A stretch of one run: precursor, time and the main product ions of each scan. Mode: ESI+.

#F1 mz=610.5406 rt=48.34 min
72.9490 | 10; 88.1020 | 6; 90.9570 | 5; 148.9681 | 5; 220.8940 | 5; 239.1771 | 14; 240.1261 | 5; 281.2090 | 5; 284.8880 | 18; 285.3371 | 5; 298.7840 | 8; 299.1690 | 8; 355.0250 | 100; 418.9790 | 6; 468.8160 | 9; 574.4370 | 6; 575.5131 | 7; 610.5491 | 59

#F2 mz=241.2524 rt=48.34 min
54.9711 | 88; 56.9351 | 100; 68.9911 | 73; 71.0080 | 47; 81.0130 | 37; 82.9640 | 57; 85.0550 | 33; 95.1211 | 34; 97.0330 | 56; 102.0970 | 67; 104.9970 | 61; 109.0431 | 45; 111.1330 | 50; 121.0880 | 38; 157.0551 | 47; 185.1300 | 62; 213.0081 | 36; 223.1681 | 71

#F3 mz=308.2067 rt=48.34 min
56.9901 | 47; 58.9620 | 40; 72.9640 | 26; 88.9221 | 9; 99.1271 | 13; 101.0890 | 100; 104.9461 | 11; 115.0701 | 17; 117.0940 | 11; 121.0520 | 27; 128.9930 | 18; 150.0660 | 12; 161.0910 | 10; 173.0630 | 10; 214.1551 | 11; 226.2510 | 11; 248.2600 | 8; 252.0971 | 22

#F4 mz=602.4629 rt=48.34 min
66.9761 | 12; 81.0180 | 26; 81.9980 | 15; 82.9970 | 18; 95.0230 | 24; 102.0810 | 100; 109.0410 | 15; 121.1270 | 12; 149.1611 | 13; 399.6810 | 23; 402.2190 | 16; 427.5100 | 14; 427.8590 | 17; 469.8950 | 17; 483.5910 | 11; 496.7780 | 21; 511.8560 | 13; 546.7770 | 12

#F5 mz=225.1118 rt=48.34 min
54.9171 | 100; 56.9590 | 6; 69.0300 | 5; 79.0380 | 15; 81.0700 | 37; 93.0461 | 2; 95.0721 | 7; 98.9760 | 3; 102.1080 | 7; 104.9871 | 71; 109.0990 | 4; 123.1420 | 2; 137.1510 | 4; 146.9690 | 13; 151.0900 | 3; 197.1520 | 3; 209.0290 | 6; 211.0280 | 3

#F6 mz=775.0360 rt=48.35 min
184.0451 | 14; 314.3690 | 73; 315.3110 | 100; 315.8520 | 13; 370.9490 | 13; 383.8120 | 29; 425.0091 | 17; 425.9160 | 26; 440.7930 | 15; 467.7690 | 21; 482.6960 | 15; 509.8790 | 50; 513.9740 | 36; 541.9140 | 42; 577.9351 | 19; 590.8970 | 21; 605.0450 | 30; 714.9250 | 24

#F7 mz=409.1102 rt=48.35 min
87.9120 | 5; 100.9830 | 4; 102.0240 | 4; 102.9691 | 5; 125.1270 | 5; 143.1750 | 4; 210.9410 | 5; 228.9490 | 100; 231.1901 | 4; 259.1771 | 4; 270.9970 | 74; 289.0570 | 4; 293.1741 | 5; 311.0771 | 4; 352.3781 | 5; 356.6960 | 4; 381.3741 | 4; 391.1551 | 8

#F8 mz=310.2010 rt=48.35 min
54.9850 | 9; 57.0431 | 35; 58.9600 | 92; 59.9840 | 18; 68.9930 | 20; 83.0080 | 12; 88.0680 | 11; 95.0251 | 8; 101.0110 | 100; 107.0370 | 9; 111.1030 | 11; 117.0010 | 10; 123.0281 | 25; 135.0320 | 9; 153.0961 | 9; 265.1541 | 11; 268.0250 | 11; 293.2280 | 9

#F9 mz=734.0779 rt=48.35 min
74.0220 | 16; 88.0690 | 14; 89.1120 | 15; 184.0891 | 100; 426.6890 | 36; 440.8111 | 19; 442.0131 | 17; 497.4401 | 13; 511.0190 | 22; 521.8800 | 14; 536.9380 | 33; 542.5920 | 18; 542.9550 | 26; 555.8120 | 24; 565.0970 | 15; 581.8771 | 13; 592.0390 | 22; 598.5151 | 13

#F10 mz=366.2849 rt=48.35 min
56.8940 | 100; 58.9360 | 41; 68.9811 | 12; 83.0040 | 14; 88.1041 | 83; 97.0480 | 9; 99.1161 | 9; 101.1200 | 86; 115.0361 | 9; 116.9440 | 10; 157.1120 | 33; 198.1870 | 10; 235.8560 | 10; 292.0810 | 15; 305.9550 | 11; 323.8670 | 8; 348.0700 | 21; 348.9751 | 9

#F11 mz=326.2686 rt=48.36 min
54.9861 | 4; 57.0411 | 10; 58.9950 | 33; 85.0910 | 10; 88.0640 | 11; 88.9710 | 5; 95.0571 | 3; 97.0820 | 3; 98.9771 | 2; 117.0500 | 6; 121.0870 | 10; 142.1400 | 3; 174.8981 | 3; 183.0140 | 10; 224.1350 | 3; 241.9250 | 100; 266.0940 | 4; 283.9180 | 5

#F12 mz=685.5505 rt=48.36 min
91.0610 | 29; 149.0081 | 6; 167.0890 | 7; 221.1131 | 6; 224.9721 | 6; 226.0000 | 10; 299.1130 | 6; 300.2660 | 8; 354.9580 | 13; 356.0740 | 11; 358.8250 | 6; 359.1280 | 13; 360.0161 | 20; 428.8810 | 9; 430.0270 | 22; 509.9090 | 7; 523.5411 | 6; 570.5670 | 100

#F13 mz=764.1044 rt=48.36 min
80.9590 | 3; 102.1080 | 100; 124.9190 | 3; 147.0010 | 3; 184.0541 | 6; 186.0041 | 2; 282.7500 | 4; 338.9930 | 4; 416.0550 | 3; 445.8120 | 3; 454.4380 | 4; 570.7310 | 5; 592.4030 | 3; 594.0530 | 2; 620.9011 | 3; 623.4750 | 4; 640.9821 | 2; 757.2570 | 3

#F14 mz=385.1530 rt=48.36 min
71.0771 | 17; 73.0790 | 15; 88.0780 | 11; 101.0930 | 17; 111.0650 | 58; 129.0090 | 100; 147.0730 | 43; 148.9380 | 9; 222.1970 | 8; 226.1391 | 12; 226.8011 | 9; 227.1750 | 14; 228.0030 | 12; 241.1940 | 13; 241.9910 | 11; 285.0220 | 19; 353.2490 | 9; 355.0511 | 18

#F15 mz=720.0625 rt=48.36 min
88.0100 | 100; 184.0511 | 44; 358.8550 | 23; 387.6520 | 16; 388.8480 | 17; 402.7490 | 28; 431.0640 | 17; 471.8270 | 16; 472.7770 | 20; 481.7101 | 16; 486.4661 | 16; 514.9661 | 39; 525.7380 | 40; 553.7750 | 25; 568.0081 | 35; 595.8771 | 17; 659.9210 | 22; 702.9200 | 17

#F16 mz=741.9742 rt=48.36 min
88.0941 | 6; 102.1141 | 5; 184.0011 | 100; 185.0511 | 18; 186.1890 | 12; 356.6781 | 5; 409.7501 | 9; 451.7501 | 12; 481.9620 | 7; 493.8331 | 10; 494.3300 | 6; 508.8130 | 19; 535.7100 | 9; 536.0530 | 13; 617.8970 | 12; 618.7350 | 6; 681.0021 | 6; 699.1390 | 8

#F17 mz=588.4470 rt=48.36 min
102.1031 | 100; 120.0660 | 22; 134.9580 | 27; 142.8120 | 23; 174.9621 | 23; 184.1190 | 29; 203.1330 | 40; 313.2240 | 45; 346.1641 | 26; 355.8970 | 31; 407.0770 | 28; 425.3560 | 59; 440.0520 | 30; 485.1341 | 29; 542.1310 | 29; 553.4020 | 77; 570.3240 | 22; 571.2340 | 36

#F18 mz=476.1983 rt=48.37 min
88.0380 | 46; 102.1351 | 23; 142.1060 | 60; 222.1061 | 21; 223.1560 | 32; 225.9340 | 30; 227.0510 | 39; 239.8660 | 23; 240.2061 | 24; 241.0420 | 42; 242.0240 | 44; 296.0540 | 23; 297.0911 | 32; 298.1230 | 31; 299.9261 | 28; 300.9001 | 20; 302.0890 | 19; 372.1930 | 100

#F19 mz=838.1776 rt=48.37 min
102.1270 | 100; 184.0340 | 77; 258.1310 | 16; 334.1820 | 21; 345.2471 | 27; 357.0870 | 25; 384.6620 | 18; 426.9770 | 41; 440.1010 | 31; 485.1530 | 18; 553.1351 | 29; 597.9020 | 17; 615.6740 | 17; 639.6940 | 17; 654.7711 | 20; 656.2200 | 19; 721.5400 | 19; 820.3480 | 16

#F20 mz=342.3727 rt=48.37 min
54.9260 | 32; 57.0010 | 100; 71.0100 | 43; 73.0080 | 23; 73.8890 | 15; 84.9860 | 15; 86.0850 | 18; 91.0181 | 20; 97.0320 | 44; 98.9731 | 97; 99.9740 | 60; 137.0700 | 19; 165.0660 | 17; 189.9130 | 16; 264.0280 | 16; 279.1430 | 26; 285.9510 | 25; 325.9230 | 34

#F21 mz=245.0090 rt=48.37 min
66.9931 | 23; 83.0180 | 89; 83.9861 | 27; 95.0511 | 50; 99.0400 | 100; 107.0861 | 23; 118.9311 | 45; 143.0160 | 31; 145.0530 | 33; 147.0100 | 29; 148.9851 | 24; 160.9350 | 63; 162.9550 | 78; 183.1631 | 24; 185.0160 | 26; 188.9280 | 28; 217.0810 | 48; 227.0211 | 32

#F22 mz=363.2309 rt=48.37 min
56.9130 | 30; 71.0920 | 2; 84.9891 | 2; 148.9430 | 100; 202.0680 | 3; 250.9400 | 6; 345.2730 | 5

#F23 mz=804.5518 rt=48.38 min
81.0690 | 3; 86.0840 | 6; 98.9721 | 3; 128.9621 | 3; 146.9931 | 10; 184.0850 | 37; 385.3551 | 4; 489.4380 | 7; 495.4020 | 14; 551.4270 | 13; 584.1620 | 3; 599.5020 | 11; 607.4470 | 8; 621.5261 | 100; 663.3590 | 7; 733.7740 | 5; 745.5370 | 35; 786.2330 | 6

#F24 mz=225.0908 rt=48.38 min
54.8981 | 100; 68.9710 | 2; 73.0461 | 19; 100.0860 | 4; 121.0540 | 2; 209.1701 | 3

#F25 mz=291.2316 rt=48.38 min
56.9711 | 49; 58.9821 | 17; 80.9670 | 13; 83.0881 | 13; 84.9980 | 8; 95.0960 | 9; 96.9560 | 14; 99.0701 | 8; 105.1430 | 15; 111.0220 | 10; 121.0311 | 100; 123.0330 | 13; 177.1801 | 8; 197.0110 | 40; 217.1201 | 9; 231.0691 | 11; 245.2001 | 16; 249.2281 | 16

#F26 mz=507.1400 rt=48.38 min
83.0340 | 17; 88.0751 | 24; 102.0740 | 23; 123.0540 | 100; 302.0990 | 20; 353.8760 | 64; 381.6740 | 99; 395.7670 | 10; 409.3631 | 12; 410.3260 | 9; 411.9980 | 10; 423.8390 | 35; 424.2250 | 11; 461.2700 | 14; 465.6890 | 16; 479.7931 | 19; 480.1801 | 10; 491.4060 | 11

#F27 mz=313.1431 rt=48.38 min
54.9610 | 52; 56.9791 | 24; 71.0860 | 24; 81.0020 | 40; 91.0950 | 49; 92.0470 | 40; 93.1060 | 20; 97.0530 | 28; 111.0680 | 17; 121.0820 | 50; 139.0491 | 67; 148.9321 | 43; 150.9460 | 16; 184.9261 | 18; 203.0851 | 100; 225.0950 | 16; 226.0730 | 61; 227.1110 | 21

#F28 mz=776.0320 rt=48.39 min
384.9510 | 39; 399.9730 | 19; 400.8600 | 14; 426.8391 | 54; 441.6950 | 26; 468.9401 | 59; 483.8051 | 45; 495.8940 | 15; 510.9401 | 100; 514.8290 | 41; 515.7870 | 14; 526.9240 | 16; 542.8900 | 57; 564.9730 | 18; 579.0230 | 44; 591.9320 | 21; 606.0300 | 48; 716.0100 | 54

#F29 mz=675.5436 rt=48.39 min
121.1560 | 4; 123.1260 | 6; 135.1051 | 9; 147.1150 | 13; 160.9910 | 14; 184.1180 | 26; 189.1780 | 4; 215.1701 | 5; 233.2861 | 4; 243.0300 | 4; 369.4011 | 100; 384.1060 | 5; 399.8340 | 4; 425.7440 | 7; 468.1011 | 8; 510.0790 | 6; 524.8231 | 7; 552.0181 | 14

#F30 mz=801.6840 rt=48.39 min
86.0580 | 20; 184.0850 | 100; 225.2731 | 18; 315.0280 | 8; 316.8310 | 7; 330.9890 | 8; 343.4250 | 11; 355.2860 | 17; 376.9870 | 8; 479.7500 | 9; 485.2660 | 7; 564.3420 | 7; 585.3380 | 10; 607.5270 | 8; 609.9941 | 7; 623.7960 | 8; 637.3020 | 7; 743.5460 | 7

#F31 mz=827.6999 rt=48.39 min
81.0930 | 6; 86.0490 | 6; 150.1410 | 5; 184.0641 | 100; 309.0361 | 6; 339.1880 | 11; 341.2941 | 5; 483.7870 | 7; 484.2400 | 5; 523.6390 | 6; 553.5851 | 6; 562.0391 | 7; 568.0621 | 6; 568.6020 | 5; 593.4430 | 8; 781.7200 | 7; 801.0470 | 8; 810.0360 | 9

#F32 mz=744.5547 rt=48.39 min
66.9921 | 4; 184.0420 | 100; 354.9481 | 5; 358.9751 | 4; 455.6690 | 7; 456.1121 | 6; 470.6850 | 6; 497.7070 | 5; 498.1561 | 6; 511.7520 | 5; 512.5140 | 4; 513.1350 | 5; 539.9081 | 17; 579.9731 | 5; 603.6680 | 21; 621.1371 | 8; 621.8801 | 25; 702.7480 | 6

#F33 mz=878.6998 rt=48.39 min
81.0940 | 9; 82.9790 | 4; 86.0320 | 5; 87.9480 | 6; 95.0351 | 10; 97.0180 | 6; 109.0680 | 8; 122.9861 | 10; 125.0420 | 5; 184.1030 | 41; 267.0831 | 5; 577.5701 | 77; 578.6370 | 45; 579.5920 | 100; 580.1650 | 5; 604.5750 | 12; 605.0230 | 6; 605.6160 | 58

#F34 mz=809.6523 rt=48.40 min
124.9961 | 2; 146.9131 | 3; 183.8201 | 5; 184.1691 | 100; 185.0141 | 15; 604.6170 | 2; 626.6100 | 19; 750.6630 | 7

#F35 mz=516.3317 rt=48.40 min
88.0270 | 12; 91.1190 | 11; 102.1130 | 100; 103.0220 | 38; 118.8551 | 9; 163.1541 | 7; 177.1861 | 8; 202.1271 | 6; 221.1871 | 23; 225.1140 | 41; 238.2980 | 11; 239.0300 | 31; 284.7260 | 6; 285.1120 | 15; 294.9720 | 8; 312.7740 | 9; 347.2581 | 9; 355.1840 | 8

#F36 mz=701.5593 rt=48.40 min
72.9750 | 10; 85.0680 | 9; 86.0710 | 9; 133.0580 | 10; 184.0430 | 100; 184.8910 | 9; 222.9761 | 15; 227.0231 | 12; 239.1100 | 30; 240.1451 | 11; 241.0040 | 19; 295.0400 | 11; 300.2111 | 9; 303.0290 | 10; 313.3340 | 10; 340.3980 | 8; 355.0430 | 12; 358.8370 | 9

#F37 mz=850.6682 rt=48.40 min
81.0820 | 5; 83.0370 | 5; 85.0890 | 3; 94.9860 | 9; 109.1040 | 7; 123.0970 | 4; 136.9961 | 3; 184.1290 | 23; 239.1231 | 5; 247.1951 | 3; 265.3021 | 5; 549.4690 | 8; 551.5040 | 65; 552.4670 | 3; 577.4620 | 100; 577.9880 | 4; 578.7490 | 3; 579.4000 | 7

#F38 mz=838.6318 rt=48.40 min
84.0810 | 5; 85.9970 | 6; 135.1200 | 5; 184.0021 | 100; 185.1280 | 8; 201.1741 | 8; 397.2690 | 5; 479.4361 | 5; 501.3461 | 5; 552.5200 | 16; 565.5640 | 5; 566.2540 | 8; 566.7950 | 12; 580.7510 | 4; 621.8650 | 4; 651.4640 | 5; 656.4990 | 6; 774.5511 | 6

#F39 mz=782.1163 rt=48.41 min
86.1151 | 5; 88.0151 | 20; 184.0430 | 100; 468.8201 | 4; 510.7610 | 5; 511.1561 | 3; 525.9821 | 3; 553.0170 | 10; 584.9691 | 7; 599.5110 | 3

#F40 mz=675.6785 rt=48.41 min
147.0531 | 12; 161.1900 | 9; 184.0840 | 40; 203.0891 | 8; 355.6910 | 12; 369.3531 | 100; 382.8330 | 8; 383.6830 | 45; 398.7000 | 17; 425.8900 | 36; 440.7791 | 17; 467.0231 | 8; 467.9001 | 42; 483.0260 | 13; 509.8510 | 38; 524.9481 | 37; 551.8231 | 48; 552.1591 | 20

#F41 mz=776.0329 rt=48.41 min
386.6860 | 50; 402.7540 | 19; 428.6671 | 61; 429.0941 | 19; 443.9451 | 19; 470.8590 | 84; 484.7390 | 18; 485.7320 | 19; 512.9650 | 100; 516.8730 | 55; 528.8880 | 21; 544.9750 | 59; 554.8630 | 20; 581.1290 | 27; 593.9871 | 48; 608.0950 | 20; 717.9420 | 40; 718.3580 | 19

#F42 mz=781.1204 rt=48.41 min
146.9350 | 20; 184.0031 | 100; 185.0631 | 24; 338.9150 | 10; 383.4560 | 12; 467.6601 | 26; 467.9770 | 17; 483.0190 | 11; 509.7280 | 19; 524.8870 | 26; 552.0101 | 62; 556.6930 | 20; 569.8810 | 10; 583.7541 | 36; 597.4561 | 18; 598.4070 | 33; 721.6161 | 13; 722.5550 | 32

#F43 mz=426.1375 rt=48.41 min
74.0370 | 3; 84.9330 | 4; 101.0981 | 13; 102.0480 | 4; 228.9261 | 40; 231.0561 | 4; 270.7380 | 6; 271.1960 | 18; 326.0581 | 3; 331.3290 | 3; 349.0691 | 10; 355.6670 | 100; 356.1651 | 22; 356.7330 | 4; 357.7101 | 9; 358.1411 | 3; 384.0860 | 11; 409.1320 | 9

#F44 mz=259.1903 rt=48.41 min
56.9801 | 63; 68.9670 | 41; 95.0321 | 46; 98.9401 | 45; 101.0120 | 75; 106.9900 | 47; 109.0830 | 46; 111.0480 | 65; 119.0071 | 54; 122.8790 | 60; 129.1000 | 100; 146.9891 | 75; 149.0850 | 74; 174.9940 | 82; 198.9630 | 35; 217.0401 | 70; 220.9990 | 39; 241.1381 | 46

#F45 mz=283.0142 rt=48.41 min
54.9681 | 10; 88.0950 | 39; 142.0670 | 100

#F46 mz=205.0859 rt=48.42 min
54.9790 | 17; 96.8930 | 15; 117.0710 | 15; 120.9991 | 20; 122.0981 | 51; 128.1410 | 16; 132.8230 | 25; 135.0761 | 24; 143.0190 | 18; 148.8690 | 20; 149.1830 | 21; 150.0450 | 100; 159.9821 | 27; 163.8861 | 26; 177.9530 | 84; 187.9070 | 30; 188.2430 | 22; 191.1450 | 21

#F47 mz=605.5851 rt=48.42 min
67.0410 | 6; 69.0170 | 11; 81.0620 | 17; 85.0361 | 6; 95.0830 | 20; 97.0650 | 14; 102.0530 | 7; 109.0210 | 10; 121.0720 | 5; 123.0931 | 6; 135.0020 | 6; 225.1661 | 6; 264.0950 | 5; 265.2121 | 8; 299.2751 | 29; 346.3530 | 40; 570.6381 | 33; 605.5811 | 100

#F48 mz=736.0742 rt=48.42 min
74.0240 | 100; 103.1340 | 42; 370.9880 | 26; 439.7300 | 24; 440.8040 | 27; 441.7270 | 31; 467.9781 | 33; 509.9460 | 51; 517.0880 | 36; 524.8300 | 34; 552.2140 | 48; 570.5930 | 23; 583.9150 | 49; 594.5290 | 29; 620.8160 | 38; 621.1850 | 29; 657.8101 | 47; 675.8281 | 32

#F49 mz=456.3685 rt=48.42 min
70.9341 | 47; 74.0461 | 100; 88.0130 | 71; 95.0380 | 33; 123.1381 | 36; 181.8600 | 32; 189.0171 | 30; 231.1350 | 53; 243.0091 | 29; 266.8931 | 40; 269.1211 | 40; 285.1640 | 28; 324.1430 | 40; 356.3590 | 27; 356.6910 | 75; 357.1731 | 33; 358.6520 | 81; 381.6651 | 30

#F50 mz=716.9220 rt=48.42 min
356.8160 | 24; 385.8020 | 87; 400.8311 | 52; 425.8190 | 37; 426.7560 | 31; 427.7751 | 78; 442.8051 | 34; 468.8760 | 34; 469.9410 | 97; 511.7550 | 100; 512.1050 | 55; 515.8110 | 24; 522.7170 | 22; 544.0080 | 61; 580.0751 | 51; 592.9480 | 49; 607.0120 | 57; 698.8840 | 20

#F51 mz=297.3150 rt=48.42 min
54.9350 | 20; 56.9721 | 25; 68.9730 | 14; 73.0111 | 26; 75.0500 | 7; 81.0051 | 16; 83.0390 | 10; 91.0600 | 25; 92.9380 | 12; 95.0110 | 6; 97.0660 | 8; 198.9421 | 6; 224.9241 | 30; 225.8070 | 6; 226.1760 | 11; 227.0120 | 100; 228.9771 | 12; 280.9500 | 6

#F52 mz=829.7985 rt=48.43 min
71.0630 | 3; 81.0700 | 3; 85.0820 | 3; 86.0760 | 5; 95.1040 | 5; 109.0250 | 6; 123.0930 | 3; 125.0910 | 3; 184.0530 | 100; 185.0480 | 3; 225.2411 | 5; 272.2470 | 4; 523.1840 | 5; 523.5600 | 23; 570.5610 | 92; 646.5520 | 5; 770.3771 | 3; 829.7990 | 8

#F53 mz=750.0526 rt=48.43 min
88.1040 | 100; 102.0920 | 28; 184.1891 | 14; 202.1740 | 6; 387.3060 | 6; 393.7130 | 4; 418.9350 | 4; 427.4281 | 6; 461.8181 | 4; 468.9550 | 4; 538.2970 | 6; 538.9590 | 5; 566.0251 | 4; 567.5001 | 4; 609.2820 | 4; 621.1660 | 4; 636.2330 | 4; 732.3330 | 5

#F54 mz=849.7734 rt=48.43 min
81.0530 | 7; 82.9310 | 7; 109.1381 | 12; 184.0000 | 47; 237.2901 | 8; 239.2141 | 6; 313.1901 | 6; 549.5260 | 40; 550.5571 | 59; 551.4540 | 13; 551.7610 | 8; 552.5570 | 32; 575.5620 | 44; 576.5360 | 100; 577.5190 | 13; 578.6530 | 43; 604.5090 | 7; 666.6280 | 7

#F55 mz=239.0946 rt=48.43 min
56.9161 | 25; 72.9521 | 62; 74.0220 | 12; 95.0150 | 14; 96.9791 | 28; 103.1341 | 51; 109.0711 | 18; 111.0820 | 13; 138.8631 | 16; 142.1370 | 33; 155.0641 | 14; 162.9301 | 19; 180.2190 | 13; 184.1681 | 16; 194.1510 | 19; 197.9110 | 16; 198.2300 | 14; 222.1090 | 100

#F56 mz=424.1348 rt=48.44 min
57.0111 | 10; 71.0100 | 8; 73.9850 | 11; 89.0541 | 44; 99.0230 | 100; 100.9870 | 7; 102.0570 | 24; 132.9540 | 20; 158.9131 | 8; 202.0121 | 13; 214.2330 | 7; 346.3610 | 11; 352.1290 | 13; 353.9360 | 77; 355.6590 | 14; 360.9180 | 7; 368.0490 | 8; 381.7890 | 31

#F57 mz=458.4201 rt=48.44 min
88.0220 | 91; 88.9340 | 11; 127.1650 | 100; 181.1221 | 25; 184.0680 | 11; 189.0570 | 20; 199.0391 | 17; 202.0191 | 12; 203.0650 | 55; 240.1001 | 9; 271.7490 | 8; 308.2060 | 95; 315.0050 | 9; 358.8340 | 32; 385.9621 | 9; 403.4880 | 8; 423.1731 | 8; 440.2370 | 7

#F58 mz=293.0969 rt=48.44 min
56.9720 | 9; 58.9060 | 11; 85.0701 | 5; 95.0980 | 7; 101.0551 | 100; 111.1280 | 5; 121.1301 | 5; 122.9501 | 97; 135.1550 | 5; 148.9890 | 23; 162.9661 | 4; 181.0341 | 5; 192.9641 | 4; 197.1910 | 13; 204.8900 | 4; 237.1031 | 7; 247.1260 | 5; 274.8960 | 6

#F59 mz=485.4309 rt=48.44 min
58.9770 | 96; 94.9980 | 11; 97.0501 | 12; 101.0440 | 19; 102.1011 | 100; 202.1170 | 12; 236.9480 | 10; 284.7480 | 12; 285.2530 | 14; 334.8100 | 11; 356.8401 | 30; 357.7791 | 9; 373.8800 | 27; 401.6860 | 29; 402.2090 | 19; 424.9950 | 12; 443.6700 | 18; 467.0790 | 9

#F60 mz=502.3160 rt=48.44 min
72.9160 | 10; 88.0650 | 100; 89.0990 | 18; 95.0621 | 10; 121.0371 | 28; 148.9140 | 36; 166.8471 | 28; 207.0480 | 7; 239.0371 | 21; 281.1021 | 22; 299.0360 | 92; 338.8240 | 7; 344.9240 | 24; 358.9141 | 12; 408.9670 | 12; 414.9480 | 47; 415.3310 | 11; 485.1690 | 12

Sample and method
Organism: Homo sapiens
Acquired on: Orbitrap Eclipse
Run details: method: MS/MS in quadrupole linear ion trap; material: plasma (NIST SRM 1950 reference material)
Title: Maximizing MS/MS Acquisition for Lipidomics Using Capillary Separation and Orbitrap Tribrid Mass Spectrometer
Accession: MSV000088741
